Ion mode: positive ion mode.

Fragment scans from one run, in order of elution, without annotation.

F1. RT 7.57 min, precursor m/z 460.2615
89.0614	26
103.0389	73
121.0771	22
133.0846	21
163.0925	22
177.1140	66
191.0827	51
195.0908	22
205.0701	22
213.1631	24
219.9731	27
224.1797	22
235.1281	38
238.0083	22
239.1425	24
250.0721	22
250.1544	22
254.0872	22
263.1165	22
266.0872	22
275.9354	24
276.1618	28
277.8893	23
298.2007	25
299.1796	24
312.0431	22
339.2038	38
345.1234	24
360.9653	24
396.0762	27
397.2042	38
415.2433	22
440.1948	23
443.2073	100
443.2229	45
444.2252	22

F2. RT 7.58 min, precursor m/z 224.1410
78.0459	10
79.0533	5
91.0545	36
92.0603	18
93.0703	26
93.0801	12
93.0874	5
94.0723	10
103.0540	9
107.0479	11
109.0784	5
119.0484	18
121.0651	20
121.0751	9
122.0763	5
126.9254	5
133.0511	4
135.0521	5
148.9763	5
149.0230	5
152.0243	4
155.0726	5
163.0788	4
164.0773	5
165.0556	100
165.0907	4
166.0579	5
166.0914	7
170.0586	5
178.1437	4
179.0602	4
179.9996	4
204.9321	6
209.0306	7
214.9840	6
222.1132	13

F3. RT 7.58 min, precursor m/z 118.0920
109.9419	20
113.9644	100

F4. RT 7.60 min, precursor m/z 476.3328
89.0607	30
133.0860	49
134.0890	11
142.0210	7
159.0901	6
177.1129	77
196.1078	6
208.9310	6
209.9901	6
221.1378	23
221.8844	6
222.9460	8
250.1229	7
287.0898	7
290.9075	6
301.1369	7
309.1214	8
309.1818	18
314.0800	7
315.1118	6
321.1294	7
329.1313	6
348.0817	7
353.2217	7
354.9354	6
371.2236	15
373.9676	6
374.0209	7
403.9047	6
414.0339	9
415.2521	18
425.1751	8
445.1000	7
459.2073	7
459.2780	100
460.2724	15

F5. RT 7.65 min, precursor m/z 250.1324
84.0432	19
91.0472	16
98.0571	21
105.0333	20
117.0698	19
119.0709	17
121.0745	100
128.0333	17
130.0644	21
137.0412	23
149.0941	19
149.9420	19
153.9575	18
158.0414	23
164.9825	17
169.9269	25
171.1163	25
174.0423	17
176.0677	16
180.0058	24
186.1323	20
189.9507	17
192.1004	19
193.9805	18
196.9490	18
203.0321	22
203.0714	16
203.1085	19
207.9652	17
208.0762	36
209.9413	23
210.9584	17
226.9409	23
233.1109	26
234.0935	31
235.1029	21

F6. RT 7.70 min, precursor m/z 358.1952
91.0537	41
91.0640	14
91.0699	14
92.0548	11
99.0449	6
104.0488	6
121.0775	11
137.0745	12
138.0798	9
153.0604	5
154.0829	5
165.0730	5
180.0784	17
181.0857	5
182.0952	13
183.1016	8
193.1052	5
199.0708	5
211.1225	20
212.1084	50
212.1283	16
213.1146	25
220.0889	10
232.1121	13
234.1228	10
237.1022	5
249.0878	5
300.0673	5
302.1312	6
313.1678	8
322.1315	5
322.1632	9
325.1115	8
340.1663	100
340.2023	11
355.0940	6

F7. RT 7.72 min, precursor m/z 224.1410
77.0371	16
78.0480	8
91.0536	34
93.0688	73
93.0934	9
94.0737	6
94.0945	5
102.0488	6
103.0549	30
105.0436	16
117.9826	6
119.0489	20
119.0625	7
119.0742	9
119.1126	4
121.0658	45
122.0712	10
131.0072	8
135.0432	12
149.0212	8
149.0585	7
151.1159	7
158.9858	8
165.0435	17
165.0555	100
166.0401	12
166.0579	12
172.0045	8
176.0434	9
177.1296	10
185.1291	5
189.1393	7
195.1079	8
196.0285	9
205.0767	10
215.9682	5

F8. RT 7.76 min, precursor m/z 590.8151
86.0958	46
129.0886	32
169.1316	31
181.0559	49
183.1101	28
193.0931	61
193.1055	45
195.0844	29
195.0994	28
201.0911	45
206.8893	28
221.0951	67
233.0920	34
249.1337	32
258.1075	49
275.1375	29
279.0490	30
280.1600	29
292.1238	100
295.2052	29
297.0703	29
299.9571	42
303.9860	28
314.0997	53
318.9385	32
417.0202	31
442.1700	44
458.1025	28
461.1382	32
504.2533	63
516.7061	33
519.1413	37
553.6517	35
553.7742	30
557.6210	31
557.7475	30

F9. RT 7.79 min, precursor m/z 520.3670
84.0811	6
89.0571	8
133.0855	37
138.0574	6
163.0514	7
177.1302	12
183.1329	7
206.1633	6
208.0822	9
214.1275	7
218.1039	6
221.1388	22
232.1057	6
237.1235	6
241.1335	6
241.9901	6
263.0818	6
284.1740	7
297.9258	7
327.1957	7
350.1096	6
355.2122	6
359.1034	6
366.3864	7
372.1344	7
421.1537	9
451.0006	7
452.0024	6
460.2734	9
479.0439	6
503.3037	100
503.3521	20
504.3047	9
504.3356	11
518.1791	6
518.2313	7

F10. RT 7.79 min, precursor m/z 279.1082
86.0677	7
90.9494	6
95.0070	6
107.9510	6
118.9412	9
118.9539	6
121.0310	8
125.0131	9
133.0211	9
135.0474	11
135.9449	7
136.9545	13
136.9641	6
143.9594	11
144.9585	6
146.0499	6
149.0236	100
153.9545	15
157.9799	6
158.9723	6
163.9773	6
171.0314	9
172.0648	7
176.9837	42
178.9954	16
180.0026	10
184.9750	6
195.9956	14
196.0242	8
201.0474	28
203.0028	8
219.0590	42
219.0794	6
227.9660	7
234.9938	10
236.0300	13

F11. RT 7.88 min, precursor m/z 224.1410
79.0547	7
91.0520	37
91.0618	5
91.0706	5
92.0611	12
92.0785	4
93.0701	53
93.0874	7
93.1096	5
97.0380	6
103.0529	15
105.0331	10
107.0495	6
115.0364	5
119.0608	5
121.0316	4
121.0630	58
121.0747	9
122.0340	6
122.0712	5
126.9254	6
130.9458	5
136.0484	7
136.0823	8
149.0212	6
152.0715	5
160.9646	6
163.0419	11
164.0714	7
164.1009	5
165.0559	100
165.0828	10
166.0613	18
166.0717	9
178.1232	6
222.1056	6

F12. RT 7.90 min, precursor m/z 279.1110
115.9775	8
117.9726	7
118.0726	14
118.9453	11
119.1043	8
128.0593	12
135.9469	18
136.9524	14
142.0592	7
145.9740	9
146.0582	13
149.0226	100
150.0290	13
153.9632	7
155.0650	7
158.9781	11
167.0367	11
171.0402	13
173.0567	14
175.0819	9
176.9825	49
177.9516	7
178.9970	25
190.0942	9
193.0755	7
194.9982	14
196.0047	22
197.0001	19
197.0044	31
197.0076	18
201.0477	7
203.0190	7
205.0173	10
219.0564	21
238.0484	7
250.1278	8

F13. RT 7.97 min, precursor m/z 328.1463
87.0433	9
90.0436	11
91.0516	9
92.0520	9
94.0643	17
108.0448	44
120.0450	10
121.0181	9
121.0501	18
121.0670	9
124.0905	11
130.0784	10
149.0714	75
149.9945	13
150.0957	10
155.0650	10
155.1126	10
163.0879	19
165.0691	11
196.1463	9
203.1215	12
203.9624	9
204.0630	9
228.1047	10
240.0057	9
242.0944	100
242.9793	9
243.0986	20
251.0244	10
254.1946	9
255.9843	9
263.0569	10
273.0087	11
275.2036	9
283.1659	9
326.1780	19

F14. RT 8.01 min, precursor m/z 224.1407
81.0351	6
91.0554	100
92.0520	9
92.0623	8
93.0698	79
94.0633	10
94.0737	7
95.0502	9
96.0513	6
96.9340	7
103.0537	32
105.0568	7
119.0525	8
119.0675	5
120.0568	7
120.0803	6
121.0643	55
122.0712	7
133.9531	6
136.0493	12
139.0863	6
143.0719	7
153.1058	6
160.0725	7
165.0555	74
165.0683	22
166.0520	6
184.0601	7
194.1149	8
194.1383	10
195.0929	6
202.1083	6
203.9340	5
205.1096	11
209.0284	8
222.1114	10

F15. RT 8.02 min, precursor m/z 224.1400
78.0453	5
84.9607	5
91.0538	60
92.0006	7
92.0579	11
93.0701	77
94.0707	7
102.0464	16
103.0515	21
118.0491	7
118.0640	8
118.9473	8
119.0488	22
120.0529	14
121.0646	64
121.0788	8
134.9863	6
136.0377	8
139.1062	8
139.9796	6
141.0666	5
145.0415	4
146.0591	7
149.0249	8
155.0097	8
163.0378	5
165.0558	100
166.0537	15
166.0677	5
166.0875	6
177.1378	5
189.1288	7
206.0842	7
209.0018	7
222.1090	10
222.1262	7

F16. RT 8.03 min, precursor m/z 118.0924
78.0074	68
81.0337	100
113.9668	100
115.9116	84

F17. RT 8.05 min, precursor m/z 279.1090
72.9450	8
95.0159	8
121.0383	8
121.0821	8
135.9456	10
136.9543	22
137.0860	7
148.9971	15
149.0227	100
149.0500	11
149.9982	8
153.9569	21
176.9825	37
177.9937	12
178.9987	8
179.0233	10
181.9209	8
193.0755	8
195.0053	8
195.0792	11
201.0471	16
201.0551	15
202.9978	14
203.0266	13
203.9974	9
205.0127	16
219.0559	23
220.0117	8
221.0583	12
223.0248	15
224.1614	9
227.0470	8
230.1833	8
234.1040	9
236.0347	14
237.0245	8

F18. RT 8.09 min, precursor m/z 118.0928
84.9353	14
89.9376	39
90.9494	12
95.0517	36
103.0534	35
103.0751	32
105.0376	100
116.0517	32

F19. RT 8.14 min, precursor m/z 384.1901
92.0494	4
117.0453	2
119.0602	2
130.0495	4
134.0709	4
135.0792	8
147.0770	7
166.0634	2
182.0820	4
183.0915	10
210.1024	11
211.0878	8
238.0977	100
238.1398	3
239.1023	28
240.1081	4

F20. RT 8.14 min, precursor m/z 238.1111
84.0418	36
91.0510	84
92.0476	46
92.0594	38
95.0831	37
107.9971	37
108.0703	41
109.1136	43
119.0625	39
120.0635	42
132.9610	37
135.0468	47
141.9644	38
152.9998	37
153.9556	39
154.0634	72
156.0788	38
162.0560	34
166.0618	34
167.0120	38
168.0754	87
169.0684	66
176.9850	68
181.1310	54
182.1047	41
183.0885	97
187.9727	37
193.0745	65
197.0930	36
201.9473	37
207.0567	43
208.0844	36
209.0916	43
210.1041	100
211.1185	38
212.0648	37

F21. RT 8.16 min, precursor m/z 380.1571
81.0681	10
83.0609	13
120.0448	25
121.0532	14
135.0290	11
142.0666	16
144.0789	10
153.0480	11
154.0615	17
167.0749	42
168.0823	48
171.0923	10
181.0774	13
194.0841	19
195.0780	12
195.0919	17
195.1122	10
196.0741	41
204.0639	18
207.0787	10
210.1013	35
211.0806	29
219.0840	10
223.0859	69
237.0970	13
238.0991	66
238.1130	39
253.1062	20
254.1097	29
255.0746	100
255.1058	19
271.0696	10
276.1669	11
317.0386	11
339.9810	10
353.1725	11

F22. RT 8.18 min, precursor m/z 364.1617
85.0849	6
92.0432	5
106.0634	5
120.0437	9
121.0536	25
122.0611	6
126.0044	5
127.0910	5
128.0697	5
146.0684	6
147.0487	7
166.0629	12
167.0718	25
168.0799	24
179.0606	7
193.0776	6
194.0765	5
196.0770	14
197.0672	5
199.1010	5
223.0847	12
226.0691	9
226.8856	6
232.0940	5
238.0975	18
239.1040	8
249.0781	7
251.0971	5
255.0778	100
255.1045	9
255.1180	5
256.0798	22
256.0834	27
271.1326	5
345.1945	5
347.1968	5

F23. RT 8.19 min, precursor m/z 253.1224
84.0418	29
84.9621	29
102.0442	24
104.0503	27
105.0427	24
105.0725	21
120.0462	67
121.0518	63
122.0628	23
131.9779	25
132.9046	24
138.0393	64
138.0502	27
147.0859	24
153.1399	23
161.9703	29
164.0067	29
165.0828	29
170.0067	26
178.9189	23
179.0848	22
183.0210	22
184.9646	23
188.1112	24
193.0848	100
194.0829	28
196.0756	34
211.1541	24
224.0876	70
224.0990	51
224.1499	26
225.0722	24
228.8683	28
235.0982	25
238.1004	24
251.0801	29

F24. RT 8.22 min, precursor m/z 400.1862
84.0454	25
92.0491	12
98.9824	11
121.0514	12
134.0499	16
137.0706	39
137.0809	19
154.0384	20
154.0847	16
155.0573	10
175.0839	25
177.0502	10
184.0732	53
185.0479	12
185.0817	19
187.1487	12
197.1575	11
201.0867	16
203.0870	17
219.0704	14
221.9163	10
236.0756	16
241.0551	11
248.0885	10
249.0866	16
255.0737	29
264.0957	32
266.1143	100
269.1021	51
270.1077	10
306.2696	10
317.1858	11
379.0737	11
380.1335	16
381.1779	11
398.2575	12

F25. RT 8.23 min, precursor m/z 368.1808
117.9726	7
152.0636	10
155.0783	6
157.0039	8
165.0645	10
166.0776	9
167.0753	11
167.0861	34
177.0623	14
181.0680	9
184.0731	10
185.0979	6
189.0320	8
192.0830	10
193.0893	40
194.0971	100
195.0951	12
196.1335	7
203.0954	7
204.0805	11
205.0482	6
222.0905	78
222.1145	14
222.1324	7
223.0831	7
223.0970	49
224.1041	8
227.0434	11
239.1207	9
255.9112	9
274.0417	7
291.0824	7
294.6768	7
309.2183	7
324.2147	13
351.1222	7

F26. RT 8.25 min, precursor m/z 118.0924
105.0474	26
112.9672	19
113.9619	20
113.9717	21
115.0545	20
118.0955	100

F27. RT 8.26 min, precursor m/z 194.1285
86.9305	5
91.0531	5
91.0677	2
94.0514	3
94.0707	9
96.0573	8
102.9462	8
105.0631	17
105.0702	16
106.0776	12
107.0489	57
113.1446	5
123.0440	8
123.9644	7
132.9822	5
133.0686	23
133.0970	5
133.1146	5
135.0425	100
136.0359	3
136.0484	10
149.0623	6
152.0639	8
153.0187	13
155.9794	8
165.0376	10
178.8615	4
186.9394	9
192.1322	9

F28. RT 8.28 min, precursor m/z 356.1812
84.0430	31
91.0533	100
91.0648	21
104.1066	20
111.1119	20
121.0518	21
130.0487	24
132.0394	21
133.0864	24
136.0841	21
165.0573	30
167.0753	18
182.1027	51
183.1080	22
194.9454	18
197.1295	23
199.1227	29
199.1788	21
204.9474	18
208.0734	19
210.0937	71
211.0959	21
212.9865	21
225.0561	20
226.0861	18
227.1139	71
252.9830	19
265.1267	19
271.9828	22
275.8693	19
293.1240	32
293.8601	19
295.1000	21
301.1448	21
310.1558	33
338.1537	25

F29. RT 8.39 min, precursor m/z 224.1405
77.0356	8
79.0547	8
83.0469	9
83.0595	9
86.0606	7
89.0383	18
91.0428	7
91.0549	44
93.0343	9
93.0693	100
95.0502	7
97.0079	8
101.0569	9
102.0488	9
103.0526	18
104.0550	8
105.0443	10
105.0709	9
107.9955	11
108.0512	9
119.0495	18
120.0484	9
120.0668	7
121.0653	84
121.0905	10
122.0679	9
131.0625	19
163.0384	22
165.0554	77
165.0717	22
165.0848	7
166.0574	28
171.0302	7
179.1237	9
195.9792	8
224.1389	18

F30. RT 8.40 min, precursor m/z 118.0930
71.0822	24
90.9436	100
93.9090	52
